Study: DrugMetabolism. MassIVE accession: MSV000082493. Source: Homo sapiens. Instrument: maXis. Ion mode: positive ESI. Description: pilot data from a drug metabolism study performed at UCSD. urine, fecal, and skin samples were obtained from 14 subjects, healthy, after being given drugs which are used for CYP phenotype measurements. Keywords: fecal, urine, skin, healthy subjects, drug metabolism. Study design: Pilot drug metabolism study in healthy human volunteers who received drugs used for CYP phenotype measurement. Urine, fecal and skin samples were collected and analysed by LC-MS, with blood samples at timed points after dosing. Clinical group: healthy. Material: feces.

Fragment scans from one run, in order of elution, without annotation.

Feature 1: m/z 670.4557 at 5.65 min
# m/z rel_int
200.0594 4
233.1741 3
281.2743 4
291.1978 4
311.2943 5
337.1208 3
407.2078 4
522.2463 4
526.3340 4
627.5319 3
663.4244 4
667.3986 10
667.4625 16
667.5128 12
667.7915 12
668.1183 17
668.4789 8
670.4537 100

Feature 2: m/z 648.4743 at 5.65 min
# m/z rel_int
108.0826 7
115.0781 4
117.0864 18
118.0904 5
137.1045 6
157.1187 4
175.1324 18
176.1383 3
195.1438 6
204.1470 4
233.1786 7
262.1934 6
291.1920 3
291.2185 5
337.1042 100
338.1016 8
606.8244 3
645.4895 7

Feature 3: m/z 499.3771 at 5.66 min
# m/z rel_int
95.0746 4
169.1243 4
184.0705 5
193.1547 3
231.0615 3
250.2139 3
252.0509 3
270.1080 3
296.8798 4
325.1526 3
404.7451 5
439.1988 3
440.3764 5
477.2661 3
480.3494 3
497.2823 5
497.3438 9
499.3770 100

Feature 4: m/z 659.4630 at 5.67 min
# m/z rel_int
99.0773 48
101.0921 25
115.0728 25
117.0869 68
157.1017 38
175.1314 54
186.1216 100
197.1194 31
215.1444 78
244.1643 31
247.8226 29
267.1759 22
273.1878 60
302.2007 21
302.7072 25
447.2950 36
621.4264 28
656.4297 32

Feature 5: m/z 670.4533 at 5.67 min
# m/z rel_int
122.0605 3
188.1149 3
209.0872 3
234.0136 3
249.1038 3
262.1946 4
279.2279 3
425.2503 3
492.8806 3
512.4234 3
667.3821 7
667.4468 20
667.5385 4
667.7938 10
668.1332 6
668.5133 6
668.8118 3
670.4551 100

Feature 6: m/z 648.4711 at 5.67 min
# m/z rel_int
99.0765 7
108.0835 16
115.0729 7
117.0860 23
137.1027 13
166.1254 12
175.1304 32
204.1565 7
233.1752 28
262.1957 4
289.1858 3
291.2097 5
291.7178 3
337.1053 100
337.1517 6
338.1038 9
645.4167 4
645.4968 3

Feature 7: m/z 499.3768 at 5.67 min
# m/z rel_int
88.0308 7
125.0915 7
153.1223 6
163.1556 7
173.0856 6
205.0041 8
223.0793 8
245.1799 6
380.2729 6
381.2847 11
383.2935 11
434.8620 7
475.2261 6
496.3412 8
497.2083 7
497.3626 36
497.8690 6
499.3767 100

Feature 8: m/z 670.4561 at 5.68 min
# m/z rel_int
117.0880 2
175.0912 2
243.0937 2
302.2067 3
501.0719 2
503.3524 3
590.6807 2
660.4597 3
667.3514 4
667.3850 4
667.4576 12
667.7800 9
668.0156 2
668.1219 6
668.4293 5
668.4513 5
668.5063 2
670.4562 100

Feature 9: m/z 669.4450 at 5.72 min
# m/z rel_int
108.0835 13
143.1026 11
186.1215 22
346.2247 13
359.3540 11
365.1403 16
373.2189 11
391.2906 12
414.2394 12
622.0922 11
644.5793 11
666.4415 48
667.2392 11
667.3749 11
667.4688 79
667.7899 89
667.9251 11
669.4432 100

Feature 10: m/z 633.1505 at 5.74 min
# m/z rel_int
155.1028 2
175.1334 3
203.1225 2
223.0557 4
224.0614 2
225.0575 4
227.0460 2
355.0631 2
357.0698 5
359.0333 2
373.1003 6
446.1241 2
448.1136 2
630.3843 7
630.8790 6
631.3862 4
631.4947 2
633.1505 100

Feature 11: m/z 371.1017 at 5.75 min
# m/z rel_int
118.9625 6
167.0502 8
203.0501 8
254.9979 5
266.9953 10
267.0179 7
268.9784 9
269.0009 6
277.0496 6
281.0258 7
285.0085 45
286.0103 14
299.0589 7
355.0721 100
356.0710 20
356.1154 6
357.0701 8
369.3382 7

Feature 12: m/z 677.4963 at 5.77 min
# m/z rel_int
108.0811 19
117.0864 23
137.0995 14
157.1245 10
166.1244 10
175.1313 21
176.1401 15
204.1548 20
233.1795 36
262.1937 14
337.1053 46
365.1353 100
366.1394 22
674.4119 24
674.4775 10
674.9094 12
675.4122 13
677.4989 11

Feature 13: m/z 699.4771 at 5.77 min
# m/z rel_int
149.0919 3
175.1306 4
206.1595 4
214.9872 3
243.1362 3
287.1640 3
333.1986 3
337.0983 6
423.2288 4
498.2255 4
656.2627 5
694.2964 4
695.4171 3
696.4563 4
696.5318 3
696.9321 5
697.4763 7
699.4754 100

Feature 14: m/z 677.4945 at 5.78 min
# m/z rel_int
87.0386 17
108.0826 32
117.0896 42
137.1038 44
175.1293 82
195.1507 18
204.1514 81
233.1730 52
262.1981 22
291.2205 17
337.1055 58
365.1343 100
366.1331 18
367.2734 18
674.4001 37
674.4860 25
675.4283 37
675.4799 18

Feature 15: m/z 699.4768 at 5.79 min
# m/z rel_int
124.0985 2
215.1475 4
233.1707 3
273.2400 3
311.1548 3
336.7730 5
337.1020 2
430.2950 3
482.3740 2
618.9364 2
661.4231 2
696.4359 8
696.7568 3
696.9940 4
697.4429 4
697.4855 4
697.5813 2
699.4760 100

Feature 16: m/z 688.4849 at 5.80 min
# m/z rel_int
115.0750 13
117.0884 25
157.1042 13
157.1164 15
175.1304 15
186.1210 51
215.1456 29
244.1641 30
273.1863 21
302.2067 31
389.2441 18
447.2932 29
505.3370 13
507.3595 12
563.3765 24
621.4125 14
686.4494 100
686.9507 45

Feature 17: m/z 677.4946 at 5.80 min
# m/z rel_int
87.0405 14
108.0849 16
117.0880 53
137.1049 46
157.1219 17
166.1252 47
175.1295 27
204.1530 69
233.1758 44
262.1951 15
291.2173 17
337.1055 66
338.1071 15
365.1356 100
366.1404 20
483.3438 20
674.4165 21
674.9153 33

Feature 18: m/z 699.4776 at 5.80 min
# m/z rel_int
141.1617 2
216.1481 2
221.0843 2
232.1304 5
244.1701 3
273.1554 2
289.0627 3
302.7065 2
306.2758 4
314.2755 2
337.1280 2
437.2678 2
571.0270 2
688.9968 2
696.4179 6
696.9956 5
697.4364 3
699.4783 100

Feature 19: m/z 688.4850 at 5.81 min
# m/z rel_int
81.0269 14
99.0783 15
115.0743 17
117.0880 54
157.0995 21
157.1214 16
175.1328 25
186.1227 44
215.1428 70
244.1650 60
273.1887 32
302.2084 20
389.2472 21
505.3384 17
563.3731 14
685.4195 14
686.4467 100
686.9561 59

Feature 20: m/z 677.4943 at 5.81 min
# m/z rel_int
108.0852 20
115.0710 17
117.0882 43
137.1071 28
157.1167 26
158.1269 15
166.1279 32
175.1325 57
204.1544 34
233.1741 43
291.7192 13
337.1098 25
338.1169 15
365.1370 100
366.1361 21
674.4005 22
675.4097 10
677.4932 12

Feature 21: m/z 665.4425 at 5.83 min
# m/z rel_int
117.0886 8
175.1348 9
323.7359 5
339.2591 6
401.2993 8
437.2812 5
495.2492 6
621.2729 5
621.4314 5
643.5859 5
644.5905 6
661.9636 5
662.4972 6
662.9368 12
663.4609 31
663.7709 6
663.9074 7
665.4391 100

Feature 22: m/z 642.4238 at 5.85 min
# m/z rel_int
101.0894 8
115.0706 15
117.0902 43
157.1273 8
165.0718 8
175.1310 14
176.1356 9
215.2067 8
234.2083 10
275.0881 9
327.1895 15
391.2970 11
407.3064 11
455.3788 9
639.4085 9
639.9471 11
640.4451 9
642.4260 100

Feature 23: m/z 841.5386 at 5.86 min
# m/z rel_int
152.0942 3
241.8123 3
255.1926 3
287.1775 3
365.1251 3
367.0540 2
411.1419 2
439.3456 3
445.3168 6
489.3405 5
511.1395 3
533.3817 3
576.8804 3
586.2939 2
695.3995 3
797.4197 3
839.6029 5
841.5387 100

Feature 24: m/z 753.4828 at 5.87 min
# m/z rel_int
188.1108 3
219.1678 3
229.1267 3
277.2071 3
279.0621 3
323.0847 3
357.2744 4
358.2760 5
377.2116 3
383.2886 4
401.2809 3
445.3087 8
526.6725 4
675.4899 4
686.4601 4
695.4631 3
751.5262 7
753.4904 100

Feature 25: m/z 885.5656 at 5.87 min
# m/z rel_int
113.0562 3
273.2031 3
295.2202 3
339.2485 4
351.3313 3
401.2935 4
411.1186 5
419.2191 3
439.4099 3
471.3418 3
489.3431 7
498.9815 3
516.0539 4
577.4045 3
579.3784 3
865.6027 4
883.6179 7
885.5750 100

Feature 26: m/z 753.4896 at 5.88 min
# m/z rel_int
149.0738 3
204.1571 3
235.0268 4
318.2249 4
323.0859 7
337.1033 4
365.1333 8
383.2743 6
445.3132 12
446.3114 5
481.2540 3
489.3407 3
583.0469 3
625.2347 4
668.3269 3
749.5149 3
751.4806 3
753.4893 100

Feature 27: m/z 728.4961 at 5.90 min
# m/z rel_int
152.0984 4
175.1391 5
177.1202 4
186.1221 4
231.2057 4
233.1695 4
331.2046 5
337.1036 54
338.1054 9
339.2671 4
414.2977 19
432.3114 5
493.2438 4
658.9340 4
725.3914 9
725.5217 6
726.0118 6
728.4966 100

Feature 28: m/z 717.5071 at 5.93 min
# m/z rel_int
81.0264 28
99.0765 22
115.0713 37
117.0890 54
157.1028 53
175.1323 100
186.1243 76
215.1455 64
244.1667 59
273.1888 49
302.2121 46
302.7158 27
331.2120 23
389.2514 50
447.2950 39
505.3308 31
679.4525 38
680.4626 29

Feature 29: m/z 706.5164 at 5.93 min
# m/z rel_int
99.0772 22
108.0854 20
115.0724 23
117.0870 69
137.1032 31
157.1198 32
158.1221 17
166.1254 54
175.1336 87
195.1465 23
204.1537 68
233.1739 100
234.1758 20
262.1916 54
291.2153 50
309.2233 18
320.2414 38
365.1360 33

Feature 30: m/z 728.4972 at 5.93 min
# m/z rel_int
91.0517 2
121.0957 2
169.0133 3
186.1222 4
229.1931 2
244.1649 2
321.2515 3
337.1047 2
339.2726 7
414.3001 31
414.3379 4
415.3103 8
432.3124 6
485.8456 2
724.9670 6
725.4613 3
725.5203 2
728.4979 100

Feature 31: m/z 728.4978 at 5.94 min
# m/z rel_int
157.1065 2
227.2594 2
233.1743 5
244.1657 5
302.7060 3
339.2738 4
414.2994 46
415.3030 10
432.3096 3
563.3888 2
685.4321 3
696.5574 2
714.5652 3
719.4993 2
725.4733 4
726.0284 3
726.4380 2
728.4980 100

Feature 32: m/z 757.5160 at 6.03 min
# m/z rel_int
337.0999 5
366.1125 5
401.2880 7
414.3037 8
416.2323 5
445.3159 9
489.3371 6
647.5389 5
654.4115 5
708.0019 6
750.5220 5
753.4854 37
753.9952 5
754.4073 7
754.4947 46
755.4796 12
755.5422 6
757.5181 100

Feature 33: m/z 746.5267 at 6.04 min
# m/z rel_int
101.0900 23
157.0995 42
175.1313 27
186.1231 52
214.1380 36
215.1418 40
233.1705 21
244.1656 100
273.1895 60
293.2042 20
302.2021 36
331.2100 27
389.2531 36
447.2934 36
505.3487 33
563.3822 23
679.4521 33
744.8276 33

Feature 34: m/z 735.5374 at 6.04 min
# m/z rel_int
101.0911 24
108.0845 31
115.0726 34
117.0886 75
137.1049 15
157.1235 27
166.1265 53
175.1315 100
195.1482 23
204.1531 68
233.1711 60
262.1953 39
291.2206 27
320.2367 20
349.2580 23
358.7715 17
425.3171 24
732.5150 25

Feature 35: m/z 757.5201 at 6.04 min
# m/z rel_int
117.0881 4
186.1181 3
215.1387 6
217.1043 3
289.2521 3
293.1461 3
328.1848 3
337.1073 3
368.0293 3
445.2294 5
445.3224 5
587.4813 3
753.4871 10
753.5378 3
754.4034 3
754.4832 19
755.5056 6
757.5167 100

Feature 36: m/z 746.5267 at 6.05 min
# m/z rel_int
115.0712 28
117.0869 79
175.1331 64
185.1158 30
186.1240 100
215.1445 99
244.1672 74
273.1880 57
302.2108 64
302.7120 32
331.2267 27
389.2596 29
447.2956 28
505.3317 47
561.3692 31
563.3787 35
621.4166 27
679.4539 30

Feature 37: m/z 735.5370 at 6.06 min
# m/z rel_int
87.0405 22
97.0605 16
101.0909 24
108.0824 48
115.0719 23
117.0892 85
137.1059 26
157.1219 24
166.1258 28
175.1324 49
204.1531 20
215.1618 14
233.1756 100
262.1942 40
291.2280 20
291.7202 15
367.2648 14
732.5088 28

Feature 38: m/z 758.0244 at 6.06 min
# m/z rel_int
117.0657 2
175.1351 3
273.1832 2
273.6959 2
321.1794 2
337.1160 3
402.9288 3
460.3456 2
661.4501 2
754.4887 3
754.5458 3
755.0342 5
755.4946 8
755.5365 5
756.0374 4
756.3616 6
756.5048 14
758.0200 100

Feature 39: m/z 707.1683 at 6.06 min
# m/z rel_int
150.1574 3
215.8872 3
223.0594 4
225.0339 3
299.0634 5
300.0675 3
323.0895 3
355.0651 4
356.0659 4
357.0746 3
358.0664 3
359.0304 3
365.1355 10
372.0965 3
401.2956 4
447.1185 8
504.1124 3
707.1705 100

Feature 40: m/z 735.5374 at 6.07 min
# m/z rel_int
99.0749 23
101.0922 28
108.0831 80
115.0729 23
117.0880 74
137.1051 62
157.1215 38
166.1268 72
175.1311 89
195.1451 21
204.1540 58
233.1753 100
262.1962 40
291.2178 65
291.7185 18
349.2567 22
367.2709 19
425.3050 23

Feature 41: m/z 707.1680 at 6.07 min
# m/z rel_int
225.0407 9
297.0753 5
299.0557 7
355.0701 12
357.0630 9
358.0779 4
365.1328 11
371.1035 4
372.0964 10
373.1033 7
375.0851 4
401.2867 5
432.0848 4
445.1168 5
447.1027 4
521.1347 6
704.5073 4
707.1656 100

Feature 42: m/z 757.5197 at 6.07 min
# m/z rel_int
117.0855 2
186.1214 4
215.1429 4
301.2013 2
323.0859 2
563.3788 2
575.3734 2
590.4279 2
662.3816 2
719.1483 2
753.2654 2
753.4952 6
754.3501 2
754.4956 6
754.5601 3
755.0351 2
755.4973 5
757.5159 100

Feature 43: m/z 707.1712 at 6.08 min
# m/z rel_int
223.0593 6
357.2607 7
365.1355 29
371.1093 5
373.0975 14
401.2845 21
430.0893 5
431.0836 5
445.1144 8
446.1016 6
447.1196 6
448.1325 7
463.2445 5
520.1511 5
687.4784 7
704.5512 7
705.5068 9
707.1665 100

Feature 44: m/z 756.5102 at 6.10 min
# m/z rel_int
101.0922 5
273.1846 5
278.0751 5
323.0852 5
331.2481 5
337.1050 35
340.2554 5
358.8184 5
388.2213 5
401.2851 9
534.7994 6
623.8834 6
720.4418 5
753.2404 6
753.4880 100
754.4831 26
754.5838 6
756.5121 25

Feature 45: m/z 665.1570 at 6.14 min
# m/z rel_int
99.0747 21
115.0722 49
117.0861 75
137.1054 59
157.1165 22
173.1228 20
175.1331 100
233.1748 32
249.1556 17
291.2184 26
309.2280 17
357.2631 18
402.2922 23
469.0350 18
481.2575 17
495.2648 20
607.3939 22
663.4522 49

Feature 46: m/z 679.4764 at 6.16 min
# m/z rel_int
117.0918 5
177.0895 6
190.9016 9
244.1640 6
266.8400 7
337.1014 66
338.1030 13
365.1367 100
366.1440 31
380.2445 7
429.7989 5
439.2771 6
467.8083 7
555.4058 6
612.4169 5
635.4092 5
676.3845 7
677.4337 5

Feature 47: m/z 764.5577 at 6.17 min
# m/z rel_int
101.0938 12
108.0801 15
115.0723 15
117.0884 78
137.1054 52
157.1170 13
159.1355 12
175.1316 79
195.1509 16
204.1460 23
233.1741 100
262.1900 15
291.2174 35
291.7189 12
292.2206 15
349.2588 33
378.7851 15
541.3933 14

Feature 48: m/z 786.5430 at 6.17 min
# m/z rel_int
157.8306 4
215.1411 4
222.8642 4
251.1871 4
264.1728 5
280.1686 4
303.1935 7
304.8406 5
338.1026 4
348.1896 5
365.1428 6
545.4019 4
685.8904 4
769.6837 4
783.5867 6
784.4196 4
784.5634 12
786.5420 100

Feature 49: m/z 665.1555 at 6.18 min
# m/z rel_int
99.0773 43
108.0798 19
117.0879 100
137.1022 31
175.1323 71
195.1441 18
233.1734 54
284.8311 19
313.2383 21
349.2596 21
357.2767 26
358.2622 21
367.2711 18
386.2795 21
451.3531 22
495.7003 18
551.3146 22
663.4440 39

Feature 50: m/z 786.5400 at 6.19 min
# m/z rel_int
99.0792 3
117.0895 4
132.0158 3
229.2171 2
302.1698 3
331.2129 3
337.1077 4
365.1263 3
679.4682 4
699.1268 3
778.6537 2
783.5458 3
783.8666 3
784.0483 3
784.2003 3
784.5377 4
784.5931 7
786.5377 100

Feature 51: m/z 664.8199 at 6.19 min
# m/z rel_int
99.0789 18
108.0814 46
115.0782 21
117.0868 100
118.0938 17
157.1199 32
166.1228 16
175.1296 40
195.1429 22
231.1638 23
233.1724 25
262.2059 32
291.2145 26
349.2575 21
367.2719 21
495.2583 18
496.2745 18
551.3259 24

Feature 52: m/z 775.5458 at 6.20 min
# m/z rel_int
99.0781 36
117.0880 63
175.1302 46
186.1199 38
215.1431 81
233.1703 56
244.1642 65
272.1794 26
273.1863 100
302.2037 31
331.2279 38
337.1035 25
360.2479 36
389.2555 43
447.2859 41
505.3341 42
563.3771 30
737.5020 36

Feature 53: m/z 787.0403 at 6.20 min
# m/z rel_int
115.0717 2
162.9074 3
214.1486 3
215.1678 3
244.1542 3
331.2286 3
365.1383 5
545.8712 3
617.4857 3
621.4302 3
737.5090 4
768.1511 3
783.5500 3
784.0617 4
784.5873 6
785.3905 3
785.5334 38
787.0418 100

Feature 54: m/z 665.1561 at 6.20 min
# m/z rel_int
99.0775 27
108.0826 96
115.0713 40
117.0868 77
118.0886 24
157.1178 27
162.9067 24
175.1331 72
224.1720 24
233.1730 100
291.2174 39
337.1110 26
353.1522 23
495.2602 25
551.3423 36
607.3912 61
662.4497 26
663.4493 29

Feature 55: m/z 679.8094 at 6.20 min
# m/z rel_int
99.0766 17
101.0907 17
186.1234 9
215.1435 10
247.8286 16
305.8778 10
331.2043 9
337.1044 84
338.1069 19
342.7096 10
365.1350 100
366.1459 40
367.1493 12
467.8098 11
575.4200 9
584.9284 9
676.8088 8
677.4437 9

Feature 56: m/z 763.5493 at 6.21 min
# m/z rel_int
87.0396 18
101.0926 19
108.0825 36
115.0756 20
117.0886 73
118.0915 18
137.1030 29
157.1195 28
166.1256 37
175.1319 81
195.1499 18
204.1510 54
233.1747 100
251.1865 12
262.1938 39
291.2187 41
425.3171 16
483.3515 14

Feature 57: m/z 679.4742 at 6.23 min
# m/z rel_int
186.1182 12
233.1763 13
247.8299 17
302.2027 9
305.8645 11
313.2000 10
337.0735 8
337.1039 56
338.1062 19
365.1356 100
366.1378 27
367.1387 11
438.2859 23
447.2893 13
467.7950 8
496.3239 10
554.4071 8
661.4449 10

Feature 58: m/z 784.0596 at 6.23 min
# m/z rel_int
108.0843 32
157.1019 36
273.1949 35
289.1927 32
337.1052 53
360.7394 38
363.1253 41
365.0591 43
365.1365 38
389.2549 35
412.3716 32
476.8486 49
478.9903 33
565.2970 36
589.3369 41
777.0573 47
781.3674 41
784.0596 100

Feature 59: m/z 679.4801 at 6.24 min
# m/z rel_int
81.0275 5
101.0959 9
157.0960 6
157.1225 6
267.1698 9
337.1058 35
338.1003 6
357.2755 10
365.1365 100
366.1385 33
447.2845 6
467.3069 7
467.8028 8
496.3375 7
496.8378 7
505.3233 6
524.3514 8
612.9246 5

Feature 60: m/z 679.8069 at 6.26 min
# m/z rel_int
99.0770 8
101.0947 5
108.0809 5
117.9578 5
206.1355 7
215.1398 5
247.8277 7
337.1042 42
338.1086 17
357.2811 8
362.8813 5
365.1366 100
366.1365 21
409.2715 8
410.2800 5
438.2919 6
439.2919 6
677.4381 5

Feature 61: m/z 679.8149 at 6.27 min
# m/z rel_int
175.1276 8
267.1749 6
306.2093 7
337.1058 41
338.1098 8
339.1102 6
358.2826 6
365.1349 100
366.1413 19
409.2730 5
438.2856 8
438.7871 5
447.3000 9
467.3154 5
467.8059 9
525.8632 6
554.3636 5
612.4236 5

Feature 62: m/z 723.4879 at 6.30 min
# m/z rel_int
137.1129 6
233.1848 11
383.1516 8
439.2054 20
495.2645 17
496.2683 9
497.2732 6
551.3261 44
552.3228 17
607.3948 39
608.4198 9
663.4532 100
664.4598 34
665.4569 15
685.4288 52
685.4989 8
686.4267 16
687.4399 9

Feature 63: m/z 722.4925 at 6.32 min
# m/z rel_int
108.0808 4
117.0884 6
157.1008 3
383.1415 7
439.2036 12
495.2677 21
496.2781 6
551.3310 31
552.3323 15
607.3886 67
608.3925 26
609.4033 7
663.3549 6
663.4536 100
664.4548 63
665.4544 13
685.4290 31
686.4387 12

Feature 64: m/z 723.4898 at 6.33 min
# m/z rel_int
291.2079 2
383.1414 6
439.2022 6
440.2042 3
495.2669 18
496.2651 9
551.3297 28
552.3360 7
607.3909 39
607.4460 2
608.3969 15
663.4546 100
664.4592 42
665.4666 10
685.4350 29
686.4346 12
687.4396 3

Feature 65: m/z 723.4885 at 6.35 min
# m/z rel_int
383.1410 6
439.2047 9
440.2011 5
495.2650 25
496.2680 5
551.3289 34
552.3307 7
553.3389 3
607.3892 46
608.3951 17
609.3912 3
663.4535 100
664.4578 49
665.4597 9
666.4697 2
685.4321 38
686.4367 11

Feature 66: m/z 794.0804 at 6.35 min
# m/z rel_int
87.0387 23
108.0822 29
115.0748 57
117.0864 38
137.1034 28
157.1211 17
159.1370 17
166.1244 27
175.1309 100
176.1428 22
195.1460 19
204.1530 37
233.1744 100
262.1946 38
291.2167 28
292.2200 24
349.2603 16
663.4565 17

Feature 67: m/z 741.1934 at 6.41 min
# m/z rel_int
149.0422 16
281.0512 18
299.0627 100
300.0612 24
301.0610 21
341.0176 11
355.0745 12
359.0324 15
360.0322 11
415.0362 18
429.0919 27
431.0806 16
433.3027 13
503.1046 36
504.1083 28
505.1033 32
738.5551 12
739.5687 10

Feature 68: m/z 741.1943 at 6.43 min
# m/z rel_int
149.0439 12
167.0526 13
225.0417 14
239.0927 22
281.0507 30
295.1043 12
299.0620 100
300.0664 23
355.0726 32
356.0726 17
359.0282 30
415.0376 27
429.0883 41
430.0826 24
431.0816 18
503.1098 36
504.1057 29
505.1053 19

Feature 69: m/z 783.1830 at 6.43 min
# m/z rel_int
108.0820 9
115.0740 14
117.0821 10
124.0827 14
166.1267 12
337.1000 22
338.1084 12
356.0668 12
357.0856 8
372.1005 13
373.0951 10
447.1196 8
539.2221 8
607.4056 10
663.4436 14
693.4469 8
765.1347 11
781.1892 100

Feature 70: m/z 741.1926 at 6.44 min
# m/z rel_int
149.0462 11
167.0541 15
225.0443 14
239.0958 37
281.0471 20
299.0605 100
300.0600 30
301.0583 13
341.0167 12
355.0703 18
359.0275 44
360.0326 17
361.0300 17
415.0383 28
429.0898 30
430.0853 20
503.1090 41
504.1087 29

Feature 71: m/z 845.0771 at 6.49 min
# m/z rel_int
90.9681 20
98.0565 22
214.1373 39
215.1228 17
232.9150 18
337.1060 20
411.1327 20
486.9580 18
593.7096 23
639.3123 24
640.1641 18
663.4716 20
841.5234 22
842.0968 27
842.5516 40
842.6016 55
843.0956 18
843.5709 100

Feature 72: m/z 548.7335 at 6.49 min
# m/z rel_int
81.0627 35
111.1117 31
117.0768 73
117.0966 75
155.1234 49
157.1243 42
161.0524 58
166.1251 36
173.0779 32
175.1353 100
176.1316 30
233.0733 31
234.1752 38
282.2748 44
291.2117 30
294.2432 31
525.1403 31
546.2691 32

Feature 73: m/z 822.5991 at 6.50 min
# m/z rel_int
87.0395 27
99.0769 45
101.0901 43
115.0733 40
117.0883 87
137.1061 70
157.1191 25
166.1268 23
175.1300 100
195.1474 29
204.1516 50
233.1760 95
262.1947 42
291.2180 21
320.7329 19
347.2466 19
349.2598 28
407.8021 23

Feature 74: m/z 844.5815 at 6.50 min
# m/z rel_int
99.0766 4
175.1312 5
185.1143 6
186.1282 6
283.2743 4
291.1690 5
308.0586 4
337.1002 9
389.2794 6
530.3760 5
563.2245 6
563.8933 5
728.5218 5
841.5425 7
841.9334 4
842.0895 6
842.5308 11
844.5865 100
